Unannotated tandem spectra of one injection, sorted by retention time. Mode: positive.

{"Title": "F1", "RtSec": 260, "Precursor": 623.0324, "mzs": [540.0067,623.0325,477.9896,558.0173,475.9954,393.9691,455.9879,413.9771,415.9729,331.9533,541.0106,351.9610,289.9449,457.9836,478.9859,353.9556,287.9469,329.9565,395.9641,269.9384,291.9410,290.9266], "intensities": [100,88,36,34,23,23,21,14,13,13,12,9,7,7,5,5,5,5,5,5,4,4]}

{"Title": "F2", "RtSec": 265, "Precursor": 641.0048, "mzs": [602.0222,582.0110,540.0026,603.0294,518.0090,153.0966,604.0443,224.9387,565.7841,562.0269,352.9638,167.9982,486.2880,264.9885,408.8240,537.9886,493.0211], "intensities": [100,21,19,17,14,12,11,10,10,10,9,9,9,9,9,8,8]}

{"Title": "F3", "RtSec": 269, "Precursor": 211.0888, "mzs": [211.0884,169.0761,193.0771,194.0784,167.0660,170.0818,139.0562,192.0710,197.0540,140.0512,105.0741,186.0799,170.0548,193.1309], "intensities": [100,94,77,37,17,15,6,6,6,6,5,4,4,4]}

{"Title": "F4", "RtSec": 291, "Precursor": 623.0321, "mzs": [540.0052,623.0312,477.9893,558.0157,475.9939,393.9700,455.9872,413.9767,415.9733,331.9529,541.0097,351.9587,289.9427,457.9821,395.9669,353.9550,329.9613,291.9387,559.0200,478.9857,290.9285], "intensities": [100,92,41,34,24,24,21,17,15,13,12,9,7,7,6,6,5,5,5,4,4]}

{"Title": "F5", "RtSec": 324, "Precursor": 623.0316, "mzs": [540.0064,623.0330,477.9885,558.0166,393.9701,475.9944,455.9872,413.9794,415.9727,331.9529,541.0087,351.9610,289.9439,457.9836,290.9275,478.9879,329.9562,395.9658,559.0204,333.9489,287.9475,353.9559], "intensities": [100,98,42,36,27,24,23,15,14,14,10,10,8,6,6,6,5,5,5,4,4,4]}

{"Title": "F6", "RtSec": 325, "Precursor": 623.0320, "mzs": [540.0057,623.0304,477.9887,558.0156,475.9933,455.9873,393.9703,413.9770,415.9727,331.9529,541.0079,351.9600,457.9823,289.9433,373.9655,478.9905,291.9382,269.9350,290.9294,353.9557,559.0190,395.9646], "intensities": [100,91,40,37,24,22,22,19,15,14,13,8,8,7,6,6,5,5,5,5,4,4]}

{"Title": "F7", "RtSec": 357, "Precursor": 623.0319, "mzs": [540.0051,623.0307,477.9891,558.0161,475.9930,393.9706,455.9863,415.9719,413.9770,541.0073,331.9531,289.9429,351.9594,457.9827,395.9662,353.9522,478.9876,391.9720,329.9565,333.9503,291.9384,269.9364], "intensities": [100,89,40,27,26,23,23,15,14,14,13,8,7,7,6,6,5,5,5,4,4,4]}

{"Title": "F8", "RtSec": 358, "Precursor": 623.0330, "mzs": [540.0048,623.0315,477.9885,558.0145,475.9929,393.9702,455.9858,413.9765,415.9724,331.9525,541.0065,351.9585,289.9429,373.9649,353.9554,457.9833,291.9384,559.0214,290.9276,478.9933,395.9671,287.9474], "intensities": [100,85,40,34,23,22,20,14,14,13,12,10,8,6,6,6,6,5,5,5,5,5]}

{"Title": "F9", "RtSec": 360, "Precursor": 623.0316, "mzs": [540.0059,623.0318,477.9887,558.0176,475.9945,393.9708,455.9870,415.9729,413.9756,331.9542,541.0093,351.9601,457.9847,289.9450,287.9474,353.9549,291.9369,329.9571,373.9644,559.0178,333.9493,125.9928], "intensities": [100,91,40,34,25,23,20,16,15,14,11,9,7,6,6,6,5,5,5,5,4,4]}

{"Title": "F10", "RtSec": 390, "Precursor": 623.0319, "mzs": [540.0057,623.0323,477.9884,558.0173,475.9933,455.9870,393.9699,413.9759,415.9715,331.9537,541.0062,351.9596,289.9441,457.9829,352.9417,287.9461,291.9392,311.9485,353.9585,373.9632,395.9656,333.9503], "intensities": [100,96,41,34,26,24,23,20,16,13,11,11,8,8,6,5,5,5,5,4,4,4]}

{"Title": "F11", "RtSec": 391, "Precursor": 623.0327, "mzs": [540.0051,623.0312,477.9893,558.0175,393.9694,475.9935,455.9867,413.9750,415.9718,331.9537,541.0095,351.9603,289.9425,290.9283,353.9556,457.9824,287.9491,478.9897,125.9938,395.9655,373.9645], "intensities": [100,86,36,30,21,20,20,16,15,12,11,10,6,6,5,5,5,5,5,5,5]}

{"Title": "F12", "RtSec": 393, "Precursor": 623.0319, "mzs": [540.0062,623.0314,477.9893,558.0167,393.9712,475.9935,455.9876,413.9772,415.9703,541.0092,331.9543,351.9576,457.9834,287.9486,478.9840,291.9406,559.0200,395.9652,289.9436,269.9367,373.9674,125.9930], "intensities": [100,93,37,33,23,21,19,15,14,13,13,9,7,6,6,6,6,6,6,5,5,4]}

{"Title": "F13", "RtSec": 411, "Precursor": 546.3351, "mzs": [375.1705,319.1075,376.1747,431.2295,320.1155,432.2385,263.0446,487.2940,509.2784,393.1744,377.1725], "intensities": [100,46,28,19,15,11,9,8,5,5,5]}

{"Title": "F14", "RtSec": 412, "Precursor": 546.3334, "mzs": [375.1719,319.1091,431.2301,376.1744,263.0453,432.2334,487.2935,320.1130], "intensities": [100,31,24,23,15,7,7,5]}

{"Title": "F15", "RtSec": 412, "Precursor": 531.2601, "mzs": [531.2603,375.1680,319.1152,265.0464,320.1126,149.0753,250.1879,326.3084,128.0732,205.0765,389.1368,376.1744,463.0372,382.9768,203.1184,393.0238], "intensities": [100,22,12,5,5,5,4,4,4,4,4,4,4,3,3,3]}

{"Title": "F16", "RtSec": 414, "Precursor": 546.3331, "mzs": [375.1720,319.1109,431.2368,376.1732,320.1122,263.0475,432.2374,487.2935,509.2766], "intensities": [100,38,18,14,13,12,8,6,5]}

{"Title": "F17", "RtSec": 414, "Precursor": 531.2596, "mzs": [531.2621,375.1728,151.0386,376.1678,320.1185,244.9784,242.0437,353.1368,487.2966,278.1786,431.2282,173.0923], "intensities": [100,19,9,7,6,5,5,5,5,4,4,4]}

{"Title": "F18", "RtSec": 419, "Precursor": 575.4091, "mzs": [575.4136,303.1944,223.0606,213.0479,410.7949,265.1833,222.8912,254.9417,316.9069,429.7336,532.2601,205.9424], "intensities": [100,5,4,4,4,4,4,4,4,4,4,4]}

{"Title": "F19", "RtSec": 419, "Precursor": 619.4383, "mzs": [540.0060,477.9917,558.0182,393.9709,475.9945,455.9876,415.9734,413.9767,351.9621,541.0110,289.9445,331.9518,457.9832,287.9490,290.9287], "intensities": [100,38,30,24,21,21,14,12,10,10,9,8,6,4,4]}

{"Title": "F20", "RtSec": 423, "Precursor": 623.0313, "mzs": [540.0057,623.0326,477.9877,558.0175,393.9709,475.9934,455.9872,415.9716,413.9757,351.9588,541.0121,331.9522,289.9442,287.9472,478.9894,290.9283,291.9367,269.9363,353.9554,204.9727,457.9850,333.9512], "intensities": [100,87,32,30,25,24,21,15,15,13,10,10,8,6,5,5,5,5,5,5,5,5]}

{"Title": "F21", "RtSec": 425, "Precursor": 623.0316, "mzs": [540.0058,623.0320,477.9893,558.0173,475.9950,393.9700,455.9878,413.9768,415.9717,331.9540,351.9588,541.0098,287.9460,457.9852,395.9670,291.9383,289.9443,353.9563,290.9279,329.9564,391.9730,373.9659], "intensities": [100,88,44,31,24,22,21,18,13,12,10,10,8,7,6,6,6,6,6,5,5,5]}

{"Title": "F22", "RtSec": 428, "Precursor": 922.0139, "mzs": [922.0141,677.9673,217.0838,392.0764,790.0140,629.1708,643.9445,301.1342,306.8645,492.3207,308.7599], "intensities": [100,4,4,4,4,3,3,3,3,3,3]}

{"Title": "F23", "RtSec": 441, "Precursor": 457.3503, "mzs": [457.3498,331.2100,291.1944,243.0024,195.0962,217.9361,222.9874,411.2373,160.0455], "intensities": [100,12,9,7,7,6,5,5,5]}

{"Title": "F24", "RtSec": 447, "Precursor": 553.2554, "mzs": [553.2581,419.1852,95.0855,198.8851,184.0765,137.0553,185.8943,158.9128,181.0502,284.8085,347.0220,174.9739,353.1180,550.6256], "intensities": [100,18,8,7,7,7,7,6,6,6,6,5,5,5]}

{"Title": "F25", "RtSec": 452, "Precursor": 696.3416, "mzs": [581.2433,659.2885,637.3061,582.2473,525.1817,393.0865,638.3093,337.0240,583.2507,526.1815,660.2883], "intensities": [100,69,52,28,28,21,14,13,6,6,4]}

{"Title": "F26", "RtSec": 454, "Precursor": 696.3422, "mzs": [581.2417,659.2892,637.3060,393.0847,582.2463,638.3065,525.1757,639.3353,526.1803,337.0235,469.1206,295.1074,583.2518,211.0959,527.1946], "intensities": [100,91,40,30,25,18,18,9,8,7,7,6,5,5,4]}

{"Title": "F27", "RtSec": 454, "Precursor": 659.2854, "mzs": [659.2874,391.1587,421.2306,259.1169,135.0847,371.1585,282.1667,335.1598], "intensities": [100,6,5,4,4,4,4,3]}

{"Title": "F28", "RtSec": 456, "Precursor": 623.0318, "mzs": [540.0052,623.0306,477.9892,558.0164,393.9696,455.9866,475.9938,415.9718,413.9775,541.0059,331.9543,351.9587,289.9452,457.9850,269.9372,291.9350,395.9663,287.9480,290.9277,353.9557,411.9802,391.9739], "intensities": [100,76,36,34,22,21,20,16,16,13,13,11,10,6,5,5,5,5,4,4,4,4]}

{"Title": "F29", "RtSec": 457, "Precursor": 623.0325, "mzs": [540.0059,623.0319,558.0155,477.9894,455.9860,475.9924,393.9702,413.9769,541.0066,331.9530,415.9710,289.9445,351.9579,333.9495,457.9793,349.9632,290.9276,395.9695,478.9909,287.9453,373.9649,329.9562], "intensities": [100,94,39,38,24,24,23,15,13,12,12,11,10,8,6,5,5,5,5,5,4,4]}

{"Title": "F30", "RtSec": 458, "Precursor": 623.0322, "mzs": [540.0054,623.0309,477.9884,558.0172,475.9930,455.9886,393.9715,415.9712,413.9756,331.9549,541.0089,351.9620,289.9438,457.9832,478.9841,329.9574,353.9537,290.9311,274.9326,291.9376,395.9663,333.9500], "intensities": [100,78,39,37,22,21,21,15,14,14,12,11,8,6,5,5,5,5,4,4,4,4]}

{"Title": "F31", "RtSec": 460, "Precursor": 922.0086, "mzs": [922.0118,301.2050,342.7667,789.9748,270.0886,197.0794,599.0233,562.2902,397.1594,334.1072,799.1124], "intensities": [100,6,5,5,4,4,4,3,3,3,3]}

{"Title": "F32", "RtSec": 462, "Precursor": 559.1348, "mzs": [559.1334,223.0603,225.0503,357.0678,224.0658,285.0017,301.0552,227.0359,107.0891,355.0739,287.0186,300.0495,149.1356,299.0572,191.0692,302.0498,162.0150,123.0430,284.0288,373.0918,405.3564,358.0784], "intensities": [100,12,12,11,7,7,7,7,6,6,6,5,5,5,5,4,4,4,4,4,4,4]}

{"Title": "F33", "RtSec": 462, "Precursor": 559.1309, "mzs": [559.1296,225.0571,301.0579,223.0612,226.0435,287.0052,227.0446,288.0058,209.0761,283.0476,284.8108,169.0528,197.0557,303.0257,357.0756,254.9264,285.0228,532.9980,117.9599,356.0801,329.2411,184.8871], "intensities": [100,15,10,10,9,7,7,6,6,5,5,5,4,4,4,4,4,4,4,4,4,4]}

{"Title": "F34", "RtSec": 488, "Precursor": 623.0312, "mzs": [540.0065,623.0306,477.9903,558.0156,393.9702,475.9931,455.9885,413.9771,331.9521,415.9712,351.9590,541.0073,289.9421,457.9832,353.9528,478.9925,287.9466,269.9376,290.9258,329.9585,333.9488,395.9682], "intensities": [100,74,35,34,24,21,20,16,13,12,11,11,7,7,6,6,5,5,5,5,4,4]}

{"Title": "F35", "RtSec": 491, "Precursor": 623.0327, "mzs": [540.0060,623.0324,558.0175,477.9892,393.9699,475.9935,455.9876,413.9768,415.9737,331.9540,541.0090,351.9571,457.9841,289.9435,373.9659,291.9359,269.9344,478.9901,411.9802,349.9666,290.9274,353.9557], "intensities": [100,74,37,35,28,27,23,18,17,13,13,9,8,7,7,6,6,6,5,5,5,5]}

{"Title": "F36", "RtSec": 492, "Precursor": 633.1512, "mzs": [633.1523,301.0589,355.0678,357.0694,167.0557,286.0096,305.0183,225.0601,285.0175,303.0165,299.0619,374.1055,361.0255,287.0056,223.0531,227.0449,360.0296,207.0411,99.0856,356.0645,581.2256,226.0447], "intensities": [100,12,10,10,8,8,7,7,7,6,6,6,6,5,5,4,4,4,4,4,3,3]}

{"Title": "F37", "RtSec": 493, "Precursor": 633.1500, "mzs": [633.1527,357.0714,223.0635,225.0478,301.0631,287.0070,299.0718,359.0300,355.0696,227.0418,226.0644,356.0739,268.9957,224.0646,362.0236,361.0236,149.0437,300.0630,329.2440,373.0936,358.0590,285.0027], "intensities": [100,24,14,13,13,11,10,8,8,6,6,6,5,5,5,5,5,5,5,5,4,4]}

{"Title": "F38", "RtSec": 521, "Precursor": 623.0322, "mzs": [540.0051,623.0322,477.9888,558.0147,393.9688,475.9940,455.9862,331.9545,413.9784,415.9712,541.0094,351.9603,289.9420,457.9824,291.9356,287.9476,478.9947,395.9655,309.9500,204.9730,353.9557], "intensities": [100,91,47,34,29,23,21,15,15,14,11,9,8,7,6,6,6,5,4,4,4]}

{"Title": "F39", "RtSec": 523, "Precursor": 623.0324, "mzs": [623.0320,540.0068,477.9896,558.0173,455.9877,393.9706,475.9931,413.9762,541.0084,415.9723,331.9544,351.9604,289.9446,457.9838,329.9598,269.9360,353.9560,349.9658,373.9629,395.9651,291.9400,309.9529], "intensities": [100,96,38,33,22,21,21,17,14,14,10,8,8,7,6,5,5,5,4,4,4,4]}

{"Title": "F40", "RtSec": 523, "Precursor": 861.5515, "mzs": [415.1738,471.2347,527.3007,472.2423,416.1819,563.2271,528.3018,149.0607,163.1112,581.2351,619.2907,731.4202,675.3521,323.1823,219.1770,583.3647,529.2987,564.2269,620.2990,732.4127,309.1329,365.1979], "intensities": [100,84,75,27,25,22,16,15,15,12,12,10,10,9,8,8,8,7,7,5,5,5]}

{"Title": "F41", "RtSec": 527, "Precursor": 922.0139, "mzs": [922.0108,528.2984,415.1739,789.9950,471.2437,149.0618,472.2415,342.7759,267.1234,527.3019,200.0015,565.9695,163.9095,175.0873,276.1665,381.3030,473.2368,564.2329,397.2110,162.9069,323.1613,245.1165], "intensities": [100,18,12,11,9,8,7,6,6,6,5,5,5,5,5,5,5,5,5,5,5,4]}

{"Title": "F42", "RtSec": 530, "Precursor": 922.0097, "mzs": [922.0223,190.9023,263.1443,113.0660,150.0883,789.9911,277.1440,527.3135,471.2463,676.3541,191.0677,293.9896,242.9420,339.1445,350.0645,415.1749,454.9291,501.3867,619.2540,228.0296,365.8890,394.9107], "intensities": [100,10,7,7,7,7,6,6,6,6,5,5,5,5,5,5,5,5,5,5,5,5]}

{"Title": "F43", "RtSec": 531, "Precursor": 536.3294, "mzs": [309.1054,253.0427,365.1682,282.2791,366.1709,310.1089,254.0447,147.1182,421.2268,499.2762,327.1116,383.1794,271.0549,281.2946,105.0756], "intensities": [100,99,92,29,28,22,11,8,8,7,7,5,5,5,4]}

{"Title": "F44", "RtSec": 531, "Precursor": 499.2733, "mzs": [499.2752,196.1081,497.3869,192.1873,214.1025,355.1911,397.9554,345.2126,120.0883,277.1374,184.8776,233.1494,255.1106,195.1664,497.2849,244.8440], "intensities": [100,11,10,8,7,7,6,6,6,6,6,6,6,6,6,6]}

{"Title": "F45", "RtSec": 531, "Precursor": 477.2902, "mzs": [253.0431,309.1045,365.1660,254.0449,147.1178,271.0522,310.1071,177.0128,366.1708], "intensities": [100,49,22,14,10,6,6,4,4]}

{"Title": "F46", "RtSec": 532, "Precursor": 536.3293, "mzs": [253.0432,309.1045,365.1663,282.2782,310.1090,421.2261,254.0423,366.1732,327.1152,147.1188,271.0535,283.2828,383.1789,499.2684], "intensities": [100,95,77,20,18,10,9,9,7,7,6,5,4,4]}

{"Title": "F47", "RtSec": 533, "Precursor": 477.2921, "mzs": [253.0424,309.1064,254.0477,365.1693,147.1220,310.1107,271.0510,251.0460,193.0827], "intensities": [100,40,20,14,10,10,7,6,5]}

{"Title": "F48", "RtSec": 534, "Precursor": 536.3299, "mzs": [309.1019,253.0425,365.1653,282.2832,283.2843,310.1054,254.0452,366.1677,299.3060,281.2856,147.1180,421.2207,271.0610,198.1897,193.0865,294.0750,328.1180,381.7968,148.1202,196.1394,351.1790,307.1224], "intensities": [100,86,62,45,15,15,14,13,13,9,8,8,6,6,6,5,5,5,5,4,4,4]}

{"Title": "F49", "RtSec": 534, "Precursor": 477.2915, "mzs": [253.0428,309.1042,147.1193,254.0556,365.1731,271.0514,143.0754,307.1008,327.1076,291.1266,310.1199,171.0190,140.0730,193.0608,277.1366,135.1178,184.8952,413.1366,203.1872,417.2577], "intensities": [100,18,15,15,15,13,8,8,8,7,7,6,6,6,5,5,5,5,5,5]}

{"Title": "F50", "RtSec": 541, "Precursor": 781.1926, "mzs": [781.1884,355.0711,299.0619,357.0631,356.0685,223.0643,225.0439,301.0582,359.0292,285.0089,361.0283,360.0266,167.0551,300.0655,358.0748,373.1051,372.1005,224.0622,371.1043,374.0896,298.0840,373.0846], "intensities": [100,21,21,13,11,10,8,7,7,7,6,6,6,5,5,5,5,4,4,4,3,3]}

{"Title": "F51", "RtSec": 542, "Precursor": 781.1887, "mzs": [781.1839,299.0595,355.0715,223.0622,357.0671,300.0610,356.0708,301.0555,360.0360,359.0311,361.0255,429.0882,358.0696,287.0081,362.0281,431.0832,374.0769,373.0951,285.0084,302.0612,430.0866,224.0663], "intensities": [100,16,13,11,11,10,9,8,7,6,5,5,5,5,5,5,5,5,5,5,4,4]}

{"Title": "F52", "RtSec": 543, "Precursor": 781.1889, "mzs": [781.1860,355.0674,223.0663,299.0650,356.0706,361.0297,357.0683,359.0303,300.0602,301.0510,360.0269,375.0923,209.0782,227.0402,607.5703,286.0112,343.0162,287.0098,123.0409,527.3456,356.0393,225.0395], "intensities": [100,25,16,15,15,15,15,14,13,12,10,8,8,7,7,6,6,6,6,6,6,6]}

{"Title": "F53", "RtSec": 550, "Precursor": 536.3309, "mzs": [282.2789,365.1746,309.1024,281.2919,253.0462,299.3072,283.2718,283.2993,354.8322,365.1235,310.1148,334.8068,110.0703,163.1512,293.1753,311.2997,336.8131,318.7886,363.1715,408.7797,534.5070,209.0466], "intensities": [100,36,34,32,30,13,11,10,10,10,8,8,7,7,7,7,7,7,6,6,6,6]}

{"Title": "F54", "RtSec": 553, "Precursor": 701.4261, "mzs": [701.4309,299.0565,359.0224,513.2530,297.0826,237.1077,425.1608,190.9032,231.1479,300.0565,225.0958,261.2572,149.1314,190.9945,205.0469,282.0723,348.1664,193.0862,293.1658,365.2039,194.0941,437.2131], "intensities": [100,15,15,9,9,9,7,7,6,6,6,6,6,6,6,6,6,6,6,6,6,6]}

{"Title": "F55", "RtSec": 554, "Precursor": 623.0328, "mzs": [540.0056,623.0322,477.9891,558.0180,393.9689,475.9920,455.9882,415.9735,413.9766,541.0079,331.9525,351.9588,289.9421,457.9830,329.9583,353.9524,269.9373,333.9490,478.9843,291.9384,287.9515,395.9635], "intensities": [100,83,42,33,30,29,20,18,16,14,14,13,10,8,7,7,6,6,6,6,6,5]}

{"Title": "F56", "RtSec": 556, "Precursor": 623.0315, "mzs": [540.0054,623.0323,477.9888,558.0161,475.9924,393.9681,455.9878,413.9774,331.9536,351.9605,415.9717,541.0113,457.9858,287.9485,289.9444,478.9830,291.9398,290.9282,245.9400,333.9482,269.9337,373.9651], "intensities": [100,82,42,36,29,28,23,15,14,14,12,10,8,6,6,6,5,5,5,4,4,4]}

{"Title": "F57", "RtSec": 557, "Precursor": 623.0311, "mzs": [540.0056,623.0317,477.9900,393.9697,558.0181,475.9914,455.9876,415.9749,413.9767,331.9514,541.0101,351.9597,289.9432,457.9877,395.9705,353.9521,373.9636,245.9380,478.9895,269.9343,125.9919,559.0279], "intensities": [100,92,39,33,31,27,22,18,18,14,14,11,8,7,7,6,6,6,5,5,5,5]}

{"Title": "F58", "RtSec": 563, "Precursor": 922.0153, "mzs": [922.0099,137.0582,215.1526,298.8908,124.0854,294.1547,274.9592,191.8944,225.0698,181.0843,313.3037,263.1195,293.0930,398.0941,678.8984,162.1204,754.5021,813.9512], "intensities": [100,8,8,7,7,7,7,6,6,6,6,6,6,6,6,6,6,6]}

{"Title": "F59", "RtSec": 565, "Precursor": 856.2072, "mzs": [856.2098,355.0705,357.0712,356.0672,360.0312,301.0592,359.0272,299.0565,223.0624,373.1018,300.0603,362.0209,358.0692,287.0057,359.0633,361.0239,371.1010,302.0629,432.0866,374.0992,372.1091,375.0887], "intensities": [100,25,20,18,14,12,12,12,12,9,8,8,7,7,7,7,7,6,6,6,6,6]}

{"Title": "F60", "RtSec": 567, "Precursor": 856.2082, "mzs": [856.2134,361.0246,356.0728,359.0294,300.0640,355.0729,301.0674,431.0994,299.0649,239.0945,357.0743,371.0979,223.0639,341.0045,358.0666,360.0236,224.0645,373.0914,195.0984,225.0428,208.9097,303.0632], "intensities": [100,22,20,19,19,17,13,12,11,11,11,10,9,9,9,9,9,8,7,6,6,6]}

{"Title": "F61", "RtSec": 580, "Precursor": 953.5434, "mzs": [563.2286,619.2890,675.3533,163.1124,415.1672,731.4130,620.2963,564.2296,205.1253,676.3602,149.0603,732.4097,565.2356,471.2355,206.1246,729.2869,711.2842,107.0490,621.2916,677.3674,565.1949,164.1149], "intensities": [100,59,53,31,29,27,25,24,18,15,12,11,8,8,7,7,6,6,6,5,5,5]}

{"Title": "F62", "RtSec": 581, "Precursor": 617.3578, "mzs": [219.1744,615.5862,220.1766,338.1208,540.0044,163.1079,336.1218,355.1270,339.1196,259.1662,291.1297,217.1040,476.0030,204.1467,153.1274,417.1489,203.1073,368.1078,111.0597,260.1801,343.1524,181.1586], "intensities": [100,79,62,39,39,38,37,29,24,24,22,22,21,20,19,18,17,17,16,15,15,15]}

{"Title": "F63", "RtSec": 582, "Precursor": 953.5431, "mzs": [563.2288,619.2907,675.3511,564.2275,163.1119,676.3543,620.2935,415.1749,731.4128,732.4141,149.0616,471.2374,767.3375,205.1242,733.4176,729.3024,472.2373,231.0954,107.0486,711.2863,164.1142,621.2836], "intensities": [100,70,56,46,43,39,28,27,26,24,18,17,16,16,15,10,8,7,7,7,6,5]}

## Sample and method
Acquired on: maXis
Study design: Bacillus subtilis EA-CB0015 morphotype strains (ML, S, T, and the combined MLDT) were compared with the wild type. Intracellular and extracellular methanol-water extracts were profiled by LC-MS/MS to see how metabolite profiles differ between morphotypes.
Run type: blank
Data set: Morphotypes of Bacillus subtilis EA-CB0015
